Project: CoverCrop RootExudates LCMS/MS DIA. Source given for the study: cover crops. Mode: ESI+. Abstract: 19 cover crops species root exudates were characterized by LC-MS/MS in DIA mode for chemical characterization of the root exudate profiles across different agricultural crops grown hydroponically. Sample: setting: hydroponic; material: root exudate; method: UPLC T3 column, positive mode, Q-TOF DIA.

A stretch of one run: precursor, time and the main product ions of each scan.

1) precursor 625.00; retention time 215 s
393.2097 100
407.1888 63
180.0811 41
394.2223 31
506.3312 22
421.1689 19
279.0944 12
201.0487 11
84.9600 11
408.1924 10
215.1264 10
464.2463 8
409.1868 8
349.1840 8
181.0846 7
352.2221 6
395.2254 6
363.1628 6
179.0725 6
452.2367 6
133.0860 5
507.3342 5
152.0626 5
172.1122 5
249.1971 5
395.0958 5
377.1783 5
177.0561 5
91.0542 4
423.1613 4

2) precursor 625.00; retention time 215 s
393.2097 100
407.1897 44
180.0812 36
394.2220 30
506.3315 24
421.1688 13
464.2473 10
201.0487 8
279.0935 8
84.9602 7
409.1856 6
408.1922 6
507.3354 6
349.1842 6
395.2255 6
181.0836 5
133.0862 5
215.1267 5
172.1125 5
452.2358 5
179.0729 4

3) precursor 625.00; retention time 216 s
393.2095 100
407.1884 32
180.0810 32
394.2218 31
506.3312 27
421.1682 10
464.2460 9
201.0490 7
279.0932 7
507.3338 6
409.1842 6
84.9600 6
395.2252 5
349.1835 5
408.1925 5
133.0868 5
215.1263 4
181.0844 4

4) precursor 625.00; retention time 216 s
393.2094 100
394.2207 29
407.1888 27
180.0811 26
506.3318 24
464.2467 10
421.1683 9
507.3349 6
201.0485 6
409.1858 6
395.2248 5
279.0934 5
84.9600 5
408.1935 5
133.0865 5
349.1835 4

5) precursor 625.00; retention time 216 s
393.2098 100
407.1892 25
394.2195 24
180.0815 18
506.3316 17
464.2460 9
421.1683 9
409.1843 6
201.0487 5
84.9602 5
133.0868 5
279.0933 5
349.1829 4
507.3340 4
408.1936 4
215.1272 4

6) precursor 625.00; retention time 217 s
393.2095 100
407.1895 24
394.2173 22
506.3314 15
464.2467 10
180.0813 10
421.1682 9
409.1846 6
201.0478 5
133.0863 5
84.9603 4
349.1838 4
408.1942 4

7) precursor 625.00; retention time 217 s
393.2097 100
407.1893 23
394.2167 20
506.3313 17
464.2462 11
421.1686 8
409.1837 5
133.0867 5
180.0809 5
201.0484 5
84.9599 5
507.3342 4
279.0933 4

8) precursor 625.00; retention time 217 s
393.2097 100
407.1890 23
394.2162 20
506.3314 20
464.2467 11
421.1675 9
409.1841 6
507.3337 5
201.0486 5
249.1968 5
84.9601 5
133.0866 5
279.0940 4

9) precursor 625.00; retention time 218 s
393.2097 100
407.1891 25
394.2185 24
506.3315 19
421.1685 14
464.2466 13
409.1844 6
201.0495 6
249.1968 5
279.0938 5
133.0868 5
84.9599 5
507.3343 4
349.1828 4
363.1631 4
408.1920 4

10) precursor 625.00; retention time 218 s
393.2097 100
407.1891 27
394.2189 24
421.1685 19
464.2470 11
506.3321 10
349.1838 6
363.1636 6
409.1842 6
133.0864 5
408.1934 5
201.0484 4
279.0942 4

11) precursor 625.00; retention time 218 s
393.2100 100
407.1891 27
394.2175 21
421.1689 18
464.2472 7
409.1843 5
349.1843 5
133.0866 5
363.1625 5
408.1923 4

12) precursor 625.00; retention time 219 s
393.2101 100
407.1891 25
394.2152 19
421.1685 12
464.2466 6
409.1842 6
349.1841 5
133.0863 5
393.4107 4

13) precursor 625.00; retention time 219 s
393.2101 100
407.1895 21
394.2147 18
421.1687 8
464.2471 7
409.1836 5
133.0863 5
349.1838 4

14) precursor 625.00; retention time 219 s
393.2095 100
407.1888 19
394.2138 16
464.2465 15
420.2202 6
421.1677 6
362.2415 5
409.1836 5
133.0863 5

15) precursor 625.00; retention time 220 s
393.2101 100
464.2474 49
407.1891 18
394.2141 18
362.2412 13
465.2506 10
447.1841 9
201.0488 8
420.2206 8
506.3315 8
279.0940 7
84.9600 7
609.2373 6
409.1837 6
421.1694 6
289.1628 5
461.1602 5
133.0866 5
303.1410 4
177.0556 4

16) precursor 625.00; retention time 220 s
464.2468 100
393.2094 62
362.2414 20
465.2504 19
447.1841 19
506.3310 15
201.0498 13
407.1899 12
84.9598 12
279.0942 12
289.1627 10
461.1623 10
394.2133 10
303.1411 10
420.2202 7
166.0550 7
91.0549 7
210.0446 6
177.0549 6
609.2367 6
480.2226 5
212.0603 5
409.1092 5
466.2516 4
429.1531 4
439.1578 4
213.1248 4

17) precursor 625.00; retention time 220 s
464.2466 100
393.2099 23
447.1833 19
465.2500 18
506.3314 18
303.1421 15
461.1641 15
201.0479 14
279.0930 14
362.2418 13
166.0545 12
84.9598 12
289.1633 11
582.1248 9
91.0548 9
210.0449 8
466.2554 6
177.0547 6
212.0612 6
429.1535 5
409.1130 5
115.0533 5
136.0408 5
480.2191 5
439.1606 5
507.3364 5
361.1478 4
394.2152 4
213.1233 4
137.0583 4
216.0632 4
407.1884 4

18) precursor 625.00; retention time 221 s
464.2472 100
506.3301 28
201.0491 24
303.1416 23
461.1634 21
465.2498 21
279.0934 20
582.1254 20
84.9604 20
289.1628 19
447.1833 18
166.0543 17
91.0544 12
210.0446 12
393.2079 10
136.0427 8
362.2389 8
212.0596 8
177.0551 8
507.3334 7
409.1109 7
213.1235 7
439.1595 7
361.1451 7
154.0319 7
120.0816 6
466.2516 6
147.0464 6
216.0609 6
115.0541 6
137.0598 6
493.2999 6
235.0964 6
583.1313 6
223.0611 6
329.0855 5

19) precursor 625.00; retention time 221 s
464.2479 100
506.3318 64
582.1268 44
201.0497 42
84.9603 38
461.1657 37
289.1622 37
279.0939 35
303.1415 31
166.0552 28
91.0547 22
210.0444 19
465.2520 19
447.1842 18
212.0604 15
405.1762 15
493.2987 15
507.3325 14
361.1475 14
136.0419 14
393.2090 13
177.0557 13
137.0615 13
439.1589 12
147.0449 12
245.1368 12
273.1309 12
115.0541 12
120.0812 12
409.1118 11
202.0543 11
127.0404 11
281.1386 10
583.1277 10
223.0596 10
301.1251 10

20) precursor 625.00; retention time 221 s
506.3322 100
289.1630 52
464.2466 46
201.0498 44
461.1654 35
84.9601 32
279.0934 32
582.1255 30
303.1417 26
91.0546 23
493.2998 21
166.0542 21
507.3339 20
361.1479 16
210.0445 15
301.1272 15
272.2228 14
212.0604 13
273.1298 12
409.1104 12
112.1128 12
245.1366 12
223.0613 12
177.0545 12
405.1720 11
347.1685 11
115.0546 11
120.0821 11
439.1574 11
137.0599 10
213.1239 10
447.1836 10
325.1096 10
393.2030 10
136.0423 10
105.0708 10

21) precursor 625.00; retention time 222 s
506.3316 100
289.1626 48
507.3340 26
201.0498 25
461.1644 22
84.9601 20
279.0938 20
303.1422 15
493.2990 15
464.2468 12
91.0544 12
301.1259 12
582.1271 12
166.0549 10
361.1482 9
347.1676 9
272.2228 9
177.0556 8
132.0441 8
210.0438 7
409.1109 7
115.0538 7
273.1309 7
137.0601 7
120.0810 7
223.0606 7
439.1584 7
112.1124 7
405.1725 7
325.1111 6
219.0662 6
290.1680 6
393.2048 6
213.1222 6
136.0419 5
323.0926 5

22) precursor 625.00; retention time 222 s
506.3317 100
289.1625 40
461.1650 27
507.3351 25
201.0492 22
279.0936 18
84.9593 16
303.1410 14
301.1263 12
493.2998 11
91.0541 9
361.1469 9
347.1672 8
115.0547 8
494.2562 8
166.0550 7
409.1136 7
177.0546 7
112.1131 7
213.1236 6
439.1600 6
132.0437 6
147.0443 5
120.0817 5
272.2241 5
325.1124 5
210.0444 5
582.1252 5
290.1653 5
137.0588 5
77.0393 5
202.0553 5
281.1352 5
323.0939 4
462.1677 4
114.0919 4

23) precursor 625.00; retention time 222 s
506.3313 100
461.1645 52
289.1630 36
201.0499 24
507.3344 23
303.1419 23
279.0930 23
84.9602 21
91.0548 14
361.1479 12
409.1107 12
347.1677 12
494.2597 12
462.1685 10
301.1251 10
132.0448 10
493.2999 9
439.1562 9
120.0814 8
177.0543 8
137.0608 8
185.0432 7
115.0542 7
213.1226 6
477.2307 6
329.0872 6
433.1233 6
306.0777 6
347.0981 6
112.1125 6
223.0623 6
147.0449 6
209.0809 6
86.0970 6
140.0699 5
166.0556 5

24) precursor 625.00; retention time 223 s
461.1639 100
506.3313 100
303.1421 41
201.0483 41
279.0935 32
84.9603 31
409.1113 29
289.1620 28
507.3338 23
91.0546 22
361.1465 18
462.1668 18
347.1680 18
439.1578 15
132.0454 14
112.1127 14
493.3001 14
185.0423 13
440.2007 12
306.0779 12
177.0561 12
213.1237 11
494.2568 11
120.0812 11
347.0954 11
329.0862 10
301.1244 10
137.0605 10
371.1812 9
105.0706 9
86.0970 9
125.0598 8
287.1455 8
477.2294 8
127.0397 8
147.0433 8

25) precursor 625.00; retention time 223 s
461.1643 100
506.3317 62
201.0496 43
303.1423 38
279.0947 37
409.1115 36
84.9602 33
91.0546 27
439.1580 27
347.1686 27
361.1476 21
289.1625 18
493.3002 18
462.1685 17
507.3340 15
440.2020 15
185.0825 14
185.0424 14
112.1133 14
120.0813 14
132.0450 13
177.0561 13
306.0767 13
371.1824 13
137.0601 13
125.0615 12
213.1247 11
115.0539 11
477.2311 11
505.3003 10
127.0398 10
347.0930 9
139.0761 9
319.1733 9
107.0504 9
209.0804 9

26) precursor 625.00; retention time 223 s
461.1645 100
506.3314 70
201.0491 63
279.0943 54
409.1113 51
84.9601 48
347.1681 45
303.1416 41
439.1587 40
91.0544 38
493.3008 34
361.1473 32
440.2022 30
289.1618 27
371.1842 25
112.1126 25
185.0819 24
319.1757 21
177.0555 20
306.0771 20
462.1681 20
120.0819 18
235.0956 18
213.1237 18
132.0458 18
579.2251 18
477.2314 17
137.0591 17
505.3011 17
125.0603 17
139.0757 16
223.0615 16
115.0556 16
185.0423 15
147.0445 15
433.1161 15

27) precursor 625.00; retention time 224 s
506.3318 100
201.0488 70
461.1653 66
279.0942 61
84.9602 57
347.1692 56
439.1586 46
409.1122 43
493.2999 42
91.0549 40
440.2023 38
303.1423 37
361.1457 36
289.1625 33
112.1125 29
371.1830 29
319.1754 29
185.0814 27
507.3344 25
579.2280 25
177.0561 24
451.2163 23
223.0613 22
120.0815 20
235.0963 20
132.0446 19
105.0707 19
115.0543 18
306.0770 18
389.1464 17
97.9698 17
505.2997 17
477.2296 16
213.1231 16
137.0597 16
346.2042 16

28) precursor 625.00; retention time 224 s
506.3310 100
201.0489 46
279.0937 42
84.9604 37
347.1679 36
461.1654 28
361.1478 28
440.2022 26
507.3357 25
91.0545 23
371.1820 22
303.1410 20
451.2150 20
319.1737 20
289.1632 20
493.2991 19
439.1574 18
112.1126 16
223.0616 15
579.2269 14
105.0697 14
115.0534 14
132.0442 14
409.1131 14
461.1988 13
177.0557 13
213.1223 13
120.0817 12
477.2346 11
389.1441 11
119.0864 11
235.0935 11
433.1135 11
137.0605 11
465.1950 10
97.9694 10

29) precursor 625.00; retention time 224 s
506.3309 100
201.0485 39
347.1685 37
279.0937 35
84.9598 32
440.2020 27
507.3344 25
361.1484 21
371.1841 21
91.0546 20
319.1746 20
451.2160 20
132.0452 16
461.1609 15
303.1411 14
112.1124 13
452.2270 12
493.2996 12
137.0601 12
177.0548 12
213.1234 12
389.1463 11
337.1999 11
105.0698 11
259.0843 11
289.1624 11
223.0610 11
477.2295 10
433.1115 10
115.0540 10
439.1569 10
120.0825 10
97.9691 9
119.0851 9
465.1990 9
306.0785 9

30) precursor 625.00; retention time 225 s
506.3305 100
347.1678 58
201.0493 51
279.0932 36
84.9601 36
440.2021 33
132.0455 30
451.2151 28
319.1770 27
371.1812 23
507.3343 23
361.1472 22
91.0543 17
433.1144 17
337.2018 17
461.1642 16
112.1124 15
177.0557 15
306.0765 15
213.1223 14
223.0617 14
303.1416 14
137.0605 14
363.2010 13
209.0816 13
313.0722 13
477.2312 13
393.1409 13
167.0712 13
259.0827 12
86.0972 12
366.2287 12
164.0716 12
415.1075 12
465.1923 12
105.0704 12

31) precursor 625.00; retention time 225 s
347.1681 100
506.3315 91
201.0500 88
279.0934 72
132.0450 65
84.9600 57
451.2154 54
440.2025 52
319.1754 49
371.1812 44
337.2018 36
433.1136 36
361.1478 35
306.0774 34
91.0547 33
112.1125 29
507.3369 28
461.1642 28
137.0600 27
465.1956 27
213.1241 24
177.0558 24
115.0547 23
164.0717 23
213.0459 22
366.2279 21
415.1047 21
313.0709 21
393.1416 21
477.2276 21
209.0814 20
587.1377 20
223.0603 19
193.0506 19
180.0864 18
441.2060 18

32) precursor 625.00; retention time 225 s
347.1683 100
201.0501 79
319.1768 74
279.0943 71
451.2162 65
132.0448 62
440.2034 62
84.9603 59
461.1629 47
506.3314 43
306.0778 42
371.1821 42
361.1478 39
433.1133 37
337.2001 37
477.2317 32
91.0546 28
112.1127 28
465.1942 28
599.1948 27
137.0601 27
313.0723 25
223.0616 23
177.0555 23
587.1370 22
366.2282 21
213.0466 21
120.0812 20
213.1235 20
219.0661 20
115.0538 19
249.1960 19
164.0697 19
415.1021 18
170.1544 18
209.0822 18

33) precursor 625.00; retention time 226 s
440.2032 100
201.0500 94
347.1687 82
319.1758 82
279.0930 74
84.9601 69
451.2145 69
461.1632 67
371.1823 44
361.1465 41
465.1957 41
132.0447 37
477.2331 35
337.2001 35
599.1950 34
91.0546 32
112.1127 32
306.0772 30
433.1133 29
366.2286 27
441.2084 25
177.0560 25
209.0818 23
333.1918 23
137.0603 22
213.1248 21
249.1981 21
120.0817 21
193.0513 21
219.0658 21
325.1104 20
223.0613 20
115.0542 20
147.0453 20
275.1648 19
313.0718 19

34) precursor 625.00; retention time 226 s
440.2027 100
201.0495 65
347.1682 59
451.2150 59
319.1735 52
279.0936 50
84.9599 49
461.1622 49
371.1825 42
465.1950 35
337.2014 30
333.1885 28
361.1482 25
599.1952 22
91.0546 21
112.1128 21
441.2054 21
319.1889 19
366.2268 19
477.2317 18
433.1133 18
137.0609 17
249.1958 16
115.0535 15
170.1542 15
223.0613 15
177.0556 15
120.0813 14
86.0971 14
452.2177 14
275.1660 14
147.0453 14
405.1750 13
421.2039 13
209.0817 13
193.0499 13

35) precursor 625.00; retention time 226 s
440.2029 100
451.2153 81
371.1831 80
201.0491 73
347.1691 72
279.0946 69
319.1791 62
465.1945 53
84.9598 50
461.1642 45
333.1888 44
337.2022 39
170.1552 30
361.1480 30
366.2286 27
91.0547 24
599.1957 22
441.2072 21
249.1972 20
223.0609 19
433.1157 19
213.1229 19
452.2212 19
115.0534 17
112.1122 17
137.0603 17
202.0548 17
508.2736 17
477.2310 17
177.0559 16
147.0453 16
275.1633 16
493.2978 16
421.2062 16
209.0796 15
407.1896 15

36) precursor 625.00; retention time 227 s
451.2149 100
371.1828 73
347.1686 72
201.0485 63
465.1949 63
440.2027 62
337.2008 61
279.0941 56
319.1845 51
333.1888 48
84.9601 47
366.2277 45
361.1471 31
275.1644 30
508.2740 27
170.1550 26
91.0553 23
112.1125 23
437.2360 22
223.0614 21
177.0565 20
461.1622 20
452.2201 19
147.0452 18
86.0975 18
249.1974 18
213.1236 17
441.2065 17
421.2043 17
433.1123 17
115.0542 17
493.3004 17
372.1858 16
407.1877 16
362.2415 15
599.1930 15

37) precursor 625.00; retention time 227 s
451.2151 100
337.2012 62
347.1684 58
465.1948 57
371.1823 50
201.0486 47
437.2353 46
279.0941 42
366.2279 42
84.9605 38
333.1893 36
508.2714 33
319.1884 30
275.1643 30
440.2045 24
361.1476 21
91.0545 19
452.2186 18
493.2989 17
421.2053 16
112.1124 15
223.0617 15
249.1983 14
362.2417 14
170.1545 14
147.0461 14
213.1229 14
407.1876 14
177.0563 13
121.0287 13
115.0549 13
466.2010 12
137.0608 12
338.2041 11
438.2385 11
120.0812 11

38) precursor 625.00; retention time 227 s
451.2153 100
437.2358 74
465.1950 43
347.1682 35
337.2007 34
508.2736 32
201.0482 29
84.9598 25
366.2277 24
333.1892 23
279.0932 22
371.1816 19
452.2187 18
319.1902 16
275.1649 16
361.1476 15
438.2390 15
493.2987 14
421.2045 12
433.1163 11
91.0547 10
112.1125 9
115.0546 9
362.2417 9
223.0609 8
249.1973 8
147.0458 8
177.0557 8
407.1869 8
509.2766 8
466.1993 8
209.0818 8
453.2138 7
393.2082 7
338.2047 7
405.1753 7

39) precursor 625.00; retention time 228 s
437.2358 100
451.2154 87
508.2721 29
465.1945 28
347.1674 27
438.2383 19
333.1885 18
201.0489 17
84.9602 17
452.2182 15
279.0934 14
337.2015 14
493.2998 11
366.2274 11
371.1815 10
453.2170 9
361.1474 8
421.2051 8
433.1132 7
362.2411 7
509.2729 7
133.0859 7
407.1885 7
393.2073 7
467.1925 6
405.1758 6
249.1961 6
112.1123 6
209.0797 6
147.0455 6
464.2452 5
466.1988 5
177.0557 5
121.0299 5
91.0529 5
137.0614 5

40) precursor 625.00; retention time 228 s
437.2361 100
451.2154 53
508.2732 22
347.1686 21
438.2398 20
465.1955 16
333.1891 15
201.0489 10
452.2185 10
84.9603 9
279.0936 8
453.2118 7
133.0866 6
421.2050 6
493.3000 5
249.1979 5
393.2066 5
361.1470 5
509.2754 5
433.1143 4
362.2419 4
371.1850 4
464.2465 4
